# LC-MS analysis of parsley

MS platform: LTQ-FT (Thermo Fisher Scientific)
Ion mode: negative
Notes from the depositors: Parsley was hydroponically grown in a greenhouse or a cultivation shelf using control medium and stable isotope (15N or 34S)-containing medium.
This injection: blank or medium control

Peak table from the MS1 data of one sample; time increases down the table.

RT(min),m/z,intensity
19.28,552.7255,7.6e2
19.32,1105.4612,6.8e2
19.41,690.9224,7.4e2
19.61,235.9259,8.7e2
19.65,552.7487,8.5e2
19.74,1381.8752,8.0e2
19.83,552.7643,8.1e2
20.01,614.1804,1.1e3
20.05,690.9509,1.0e3
20.10,235.9261,8.6e2
20.13,614.1703,1.1e3
20.13,690.9364,1.1e3
20.32,331.9322,8.9e2
20.40,552.7294,8.0e2
20.44,552.7402,6.9e2
20.52,614.1687,1.2e3
20.52,552.7493,9.8e2
20.56,552.7339,9.4e2
20.60,235.9262,8.0e2
20.68,614.1865,9.0e2
20.77,1105.4816,7.6e2
20.81,614.1566,1.0e3
20.90,789.6288,6.9e2
20.98,690.9275,1.0e3
21.11,614.1791,1.0e3
21.15,690.9533,9.9e2
21.21,614.1966,8.5e2
21.34,614.1865,9.2e2
21.34,235.9261,8.3e2
21.42,281.9499,1.7e3
21.42,552.7664,8.7e2
21.42,1381.8768,6.8e2
21.60,614.1662,1.1e3
21.60,1105.4828,6.8e2
21.64,552.7537,1.0e3
21.64,789.6401,7.8e2
21.85,614.1547,9.9e2
21.85,552.7413,8.2e2
21.85,1381.8254,7.9e2
21.90,690.9252,9.9e2
22.03,614.1744,1.0e3
22.03,235.9261,9.6e2
22.03,552.7620,9.1e2
22.15,1105.5270,6.9e2
22.19,690.9615,9.9e2
22.36,552.7412,7.1e2
22.40,614.1894,1.0e3
22.48,614.1597,9.0e2
22.48,552.7490,8.5e2
22.53,614.1525,9.2e2
22.57,235.9261,1.0e3
22.57,253.9550,7.2e2
22.61,690.9271,9.4e2
22.73,235.9258,7.6e2
22.78,552.7620,7.5e2
22.82,614.1789,9.4e2
22.86,281.9498,1.8e3
23.00,614.1675,1.0e3
23.09,331.9322,8.0e2
23.09,253.9550,6.8e2
23.21,614.1888,1.0e3
23.21,552.7711,8.2e2
23.38,690.9444,1.2e3
23.38,789.6499,7.9e2
23.38,1381.8559,7.7e2
23.46,614.1640,1.1e3
23.50,331.9323,7.7e2
23.58,690.9636,7.4e2
23.76,190.9282,6.8e2
23.93,690.9319,1.1e3
24.02,253.9551,9.0e2
24.10,281.9498,2.5e3
24.14,552.7654,9.8e2
24.18,614.1821,1.2e3
24.26,1105.5142,8.6e2
24.26,331.9322,8.3e2
24.26,789.6613,7.8e2
24.31,299.9788,1.1e3
24.35,552.7564,8.5e2
24.43,690.9385,1.2e3
24.43,552.7487,9.9e2
24.43,252.9965,7.2e2
24.58,1381.8787,8.5e2
24.67,253.9551,9.4e2
24.67,373.9974,9.0e2
24.67,552.7965,7.9e2
24.75,690.9585,9.9e2
24.78,552.7725,9.5e2
24.87,299.9787,1.3e3
24.92,614.2096,9.0e2
24.96,614.1958,1.3e3
24.96,690.9670,1.2e3
24.96,552.7775,1.1e3
24.96,789.6733,9.3e2
25.06,253.9550,9.6e2
25.06,235.9261,8.3e2
25.11,299.9788,1.2e3
25.11,273.0210,7.9e2
25.11,1105.4906,7.2e2
25.25,1381.8483,7.7e2
